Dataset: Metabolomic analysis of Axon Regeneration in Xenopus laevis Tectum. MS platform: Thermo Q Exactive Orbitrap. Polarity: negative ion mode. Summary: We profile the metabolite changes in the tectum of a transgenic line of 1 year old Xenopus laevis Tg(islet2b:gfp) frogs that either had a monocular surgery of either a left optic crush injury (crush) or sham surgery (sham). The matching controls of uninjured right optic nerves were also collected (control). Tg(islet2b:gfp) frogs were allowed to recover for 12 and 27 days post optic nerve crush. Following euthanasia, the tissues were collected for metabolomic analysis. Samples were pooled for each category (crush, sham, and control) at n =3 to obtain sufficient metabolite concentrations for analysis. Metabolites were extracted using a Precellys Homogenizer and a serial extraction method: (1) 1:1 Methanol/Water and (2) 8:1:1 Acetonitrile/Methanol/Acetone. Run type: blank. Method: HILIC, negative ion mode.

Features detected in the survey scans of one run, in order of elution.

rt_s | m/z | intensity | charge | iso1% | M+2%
127 | 191.997 | 1.6e3 | - | - | -
127 | 110.933 | 1.5e3 | - | - | -
130 | 125.898 | 1.9e4 | - | - | -
130 | 246.805 | 1.8e4 | - | - | -
130 | 172.090 | 1.5e4 | - | - | -
130 | 258.985 | 1.3e4 | 1 | 7 | -
130 | 112.987 | 1.2e4 | - | - | -
130 | 230.766 | 7.1e3 | - | - | -
130 | 173.094 | 6.1e3 | - | - | -
130 | 210.884 | 5.8e3 | - | - | -
130 | 137.008 | 5.6e3 | - | - | -
130 | 180.812 | 5.5e3 | - | - | -
130 | 187.894 | 4.8e3 | - | - | -
130 | 263.115 | 4.6e3 | - | - | -
130 | 267.748 | 4.3e3 | - | - | -
130 | 139.896 | 3.8e3 | - | - | -
130 | 265.750 | 3.6e3 | - | - | -
130 | 163.985 | 2.9e3 | - | - | -
130 | 253.773 | 2.8e3 | - | - | -
130 | 333.995 | 2.1e3 | - | - | -
130 | 409.192 | 1.9e3 | - | - | -
130 | 159.886 | 1.7e3 | - | - | -
130 | 162.865 | 1.6e3 | - | - | -
130 | 228.935 | 1.5e3 | - | - | -
130 | 87.731 | 1.2e3 | - | - | -
132 | 312.732 | 1.7e4 | 1 | 19 | 68
132 | 310.734 | 1.1e4 | - | - | -
132 | 316.948 | 1.1e4 | - | - | -
132 | 179.862 | 8.3e3 | - | - | -
132 | 188.933 | 8.3e3 | - | - | -
132 | 248.802 | 6.9e3 | - | - | -
132 | 332.922 | 5.7e3 | - | - | -
132 | 326.830 | 5.5e3 | - | - | -
132 | 158.870 | 4.9e3 | - | - | -
132 | 316.727 | 4.7e3 | - | - | -
132 | 245.989 | 4.5e3 | - | - | -
132 | 273.828 | 4.4e3 | - | - | -
132 | 134.906 | 3.9e3 | - | - | -
132 | 178.904 | 3.7e3 | - | - | -
132 | 100.903 | 3.7e3 | - | - | -
132 | 92.927 | 3.7e3 | - | - | -
132 | 154.923 | 3.6e3 | - | - | -
132 | 212.834 | 3.6e3 | - | - | -
132 | 348.010 | 3.4e3 | - | - | -
132 | 423.223 | 3.4e3 | - | - | -
132 | 216.877 | 3.3e3 | - | - | -
132 | 245.947 | 3.1e3 | - | - | -
132 | 113.016 | 2.5e3 | - | - | -
132 | 237.795 | 1.9e3 | - | - | -
132 | 211.831 | 1.7e3 | - | - | -
132 | 214.833 | 1.6e3 | - | - | -
132 | 212.882 | 1.5e3 | - | - | -
132 | 228.974 | 1.5e3 | - | - | -
132 | 75.008 | 1.4e3 | - | - | -
132 | 239.793 | 1.2e3 | - | - | -
135 | 233.827 | 2.0e3 | - | - | -
137 | 107.993 | 2.2e4 | - | - | -
137 | 102.956 | 1.8e4 | - | - | -
137 | 196.947 | 1.2e4 | - | - | -
137 | 264.935 | 7.0e3 | - | - | -
137 | 104.953 | 5.4e3 | - | - | -
137 | 384.936 | 5.1e3 | - | - | -
137 | 105.018 | 3.6e3 | - | - | -
137 | 238.932 | 3.5e3 | - | - | -
137 | 107.985 | 3.2e3 | - | - | -
137 | 87.724 | 9.4e2 | - | - | -
139 | 84.950 | 1.6e4 | - | - | -
139 | 112.976 | 7.3e2 | - | - | -
141 | 322.048 | 1.1e3 | - | - | -
142 | 257.819 | 2.1e4 | - | - | -
142 | 255.822 | 2.1e4 | - | - | -
142 | 224.803 | 1.8e4 | - | - | -
142 | 441.682 | 1.5e4 | - | - | -
142 | 439.685 | 1.3e4 | - | - | -
142 | 443.679 | 9.3e3 | - | - | -
142 | 437.688 | 6.3e3 | - | - | -
142 | 172.064 | 4.7e3 | - | - | -
142 | 208.059 | 3.7e3 | - | - | -
142 | 373.215 | 2.3e3 | - | - | -
142 | 220.097 | 2.3e3 | - | - | -
142 | 280.983 | 2.2e3 | - | - | -
142 | 312.172 | 2.1e3 | - | - | -
145 | 248.973 | 4.4e3 | - | - | -
145 | 179.980 | 2.8e3 | - | - | -
145 | 134.894 | 1.9e3 | - | - | -
145 | 150.889 | 1.8e3 | - | - | -
147 | 148.952 | 1.2e4 | - | - | -
149 | 134.867 | 1.1e4 | - | - | -
149 | 91.004 | 1.0e4 | - | - | -
149 | 134.906 | 2.1e3 | - | - | -
149 | 132.908 | 2.0e3 | - | - | -
152 | 189.931 | 1.9e4 | - | - | -
152 | 312.732 | 1.6e4 | - | - | -
152 | 235.926 | 1.6e4 | - | - | -
152 | 182.896 | 1.6e4 | - | - | -
152 | 135.970 | 1.6e4 | - | - | -
152 | 314.729 | 1.1e4 | 1 | 27 | 57
152 | 310.734 | 1.1e4 | - | - | -
152 | 126.880 | 1.1e4 | - | - | -
152 | 129.975 | 1.1e4 | - | - | -
152 | 258.916 | 1.0e4 | - | - | -
152 | 316.948 | 9.6e3 | - | - | -
152 | 128.877 | 7.4e3 | - | - | -
152 | 179.902 | 7.3e3 | - | - | -
152 | 196.947 | 7.2e3 | - | - | -
152 | 336.859 | 7.2e3 | - | - | -
152 | 145.941 | 5.8e3 | - | - | -
152 | 230.766 | 5.4e3 | - | - | -
152 | 332.922 | 4.7e3 | - | - | -
152 | 316.802 | 3.6e3 | - | - | -
152 | 212.834 | 2.8e3 | - | - | -
152 | 214.833 | 2.3e3 | - | - | -
152 | 250.884 | 2.0e3 | - | - | -
152 | 267.953 | 1.9e3 | - | - | -
152 | 195.805 | 1.6e3 | - | - | -
154 | 190.997 | 2.4e3 | - | - | -
156 | 169.833 | 9.6e3 | - | - | -
156 | 209.004 | 4.3e3 | - | - | -
156 | 87.726 | 1.1e3 | - | - | -
158 | 156.056 | 2.0e4 | - | - | -
158 | 91.001 | 1.9e4 | - | - | -
158 | 298.943 | 1.6e4 | - | - | -
158 | 177.865 | 1.3e4 | - | - | -
158 | 246.805 | 1.2e4 | - | - | -
158 | 262.976 | 1.0e4 | - | - | -
158 | 259.001 | 8.8e3 | - | - | -
158 | 312.973 | 7.2e3 | - | - | -
158 | 339.200 | 5.5e3 | - | - | -
158 | 171.831 | 3.7e3 | - | - | -
158 | 131.035 | 3.4e3 | - | - | -
158 | 130.992 | 3.2e3 | - | - | -
158 | 269.746 | 3.1e3 | - | - | -
158 | 148.906 | 2.9e3 | - | - | -
158 | 112.997 | 1.8e3 | - | - | -
158 | 173.828 | 1.8e3 | - | - | -
158 | 159.886 | 1.7e3 | - | - | -
158 | 212.882 | 1.5e3 | - | - | -
158 | 189.892 | 1.3e3 | - | - | -
158 | 68.994 | 1.2e3 | - | - | -
158 | 485.268 | 1.1e3 | - | - | -
158 | 266.151 | 9.9e2 | - | - | -
160 | 107.993 | 1.9e4 | - | - | -
160 | 134.867 | 1.3e4 | - | - | -
160 | 512.329 | 1.2e4 | - | - | -
160 | 197.803 | 1.1e4 | - | - | -
160 | 325.185 | 1.0e4 | - | - | -
160 | 144.894 | 9.5e3 | - | - | -
160 | 172.082 | 8.9e3 | - | - | -
160 | 195.805 | 6.6e3 | - | - | -
160 | 172.147 | 4.7e3 | - | - | -
160 | 172.079 | 4.4e3 | - | - | -
160 | 113.016 | 2.7e3 | - | - | -
160 | 112.973 | 2.3e3 | - | - | -
160 | 145.994 | 1.9e3 | - | - | -
160 | 308.998 | 1.7e3 | - | - | -
160 | 499.283 | 1.4e3 | - | - | -
160 | 112.990 | 1.3e3 | - | - | -
162 | 231.829 | 4.1e3 | - | - | -
164 | 160.867 | 2.7e3 | - | - | -
166 | 197.802 | 1.4e4 | - | - | -
166 | 134.868 | 8.6e3 | - | - | -
166 | 172.027 | 7.0e3 | - | - | -
166 | 134.868 | 5.6e3 | - | - | -
166 | 172.094 | 4.6e3 | - | - | -
166 | 172.066 | 4.3e3 | - | - | -
166 | 138.906 | 3.4e3 | - | - | -
166 | 432.097 | 2.9e3 | - | - | -
166 | 172.054 | 2.7e3 | - | - | -
166 | 172.120 | 2.6e3 | - | - | -
166 | 132.019 | 2.6e3 | - | - | -
166 | 134.848 | 2.5e3 | - | - | -
166 | 348.010 | 1.4e3 | - | - | -
169 | 250.112 | 2.1e4 | 1 | 14 | 30
169 | 443.679 | 2.0e4 | - | - | -
169 | 222.080 | 1.9e4 | 1 | 14 | 38
169 | 220.814 | 1.9e4 | - | - | -
169 | 195.816 | 1.8e4 | - | - | -
169 | 110.999 | 1.8e4 | - | - | -
169 | 166.832 | 1.7e4 | - | - | -
169 | 298.097 | 1.7e4 | - | - | -
169 | 236.096 | 1.6e4 | 1 | 14 | 33
169 | 195.806 | 1.6e4 | - | - | -
169 | 300.097 | 1.6e4 | 1 | 15 | -
169 | 260.141 | 1.5e4 | 1 | 17 | -
169 | 231.071 | 1.4e4 | - | - | -
169 | 314.113 | 1.3e4 | - | - | -
169 | 246.125 | 1.3e4 | 1 | 21 | -
169 | 126.935 | 1.2e4 | - | - | -
169 | 270.065 | 1.2e4 | - | - | -
169 | 185.865 | 1.2e4 | - | - | -
169 | 284.081 | 1.1e4 | - | - | -
169 | 121.003 | 1.1e4 | - | - | -
169 | 180.878 | 1.1e4 | - | - | -
169 | 226.801 | 1.1e4 | - | - | -
169 | 162.902 | 1.0e4 | - | - | -
169 | 321.103 | 9.5e3 | - | - | -
169 | 231.932 | 9.3e3 | - | - | -
169 | 445.676 | 8.9e3 | - | - | -
169 | 265.148 | 8.3e3 | - | - | -
169 | 243.755 | 8.2e3 | - | - | -
